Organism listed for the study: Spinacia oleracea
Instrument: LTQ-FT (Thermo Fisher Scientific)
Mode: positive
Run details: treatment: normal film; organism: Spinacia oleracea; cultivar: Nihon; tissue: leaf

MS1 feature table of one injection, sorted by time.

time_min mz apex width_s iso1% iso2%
37.96 235.181 1.4e5 7 - -
38.04 476.278 5.0e5 9 22 2
38.07 235.181 1.4e5 6 - -
38.24 1073.841 3.6e4 18 21 -
38.27 235.181 1.6e5 36 15 -
38.42 679.391 4.6e4 11 39 -
38.45 540.948 6.6e4 256 - -
39.06 518.325 2.0e5 12 27 -
39.17 679.391 7.2e4 11 33 -
39.17 696.418 3.1e4 12 39 -
39.41 423.275 2.0e5 10 27 7
39.41 620.365 7.9e4 10 27 5
39.53 540.613 8.3e4 260 - -
39.76 1102.823 5.1e4 14 72 -
39.76 1102.572 5.0e4 11 111 -
39.79 518.325 4.9e5 12 26 4
39.84 478.293 4.4e5 11 23 2
39.86 235.181 1.5e5 76 - -
39.94 599.411 1.7e5 10 43 8
40.03 655.391 2.6e5 11 32 7
40.03 672.418 9.4e4 11 33 -
40.03 284.332 4.0e4 9 - -
40.03 637.381 3.6e4 11 35 -
40.34 811.920 3.1e4 420 - -
40.37 541.282 3.0e4 33 - -
40.54 478.293 7.6e5 10 19 2
40.54 955.582 4.8e4 10 47 14
40.73 515.322 7.3e4 12 29 -
40.76 497.312 7.7e4 11 27 -
40.76 532.349 5.5e4 12 34 6
40.94 655.391 2.2e5 13 32 7
40.97 672.418 9.4e4 13 30 7
41.35 515.322 9.5e5 12 25 3
41.35 1029.639 2.8e5 10 53 17
41.35 532.349 2.8e5 14 27 3
41.35 1046.667 1.3e5 12 61 21
41.35 353.269 1.2e5 12 21 -
41.35 1123.600 6.5e4 14 69 26
41.35 1011.629 3.6e4 8 50 -
41.35 574.360 3.4e4 12 32 -
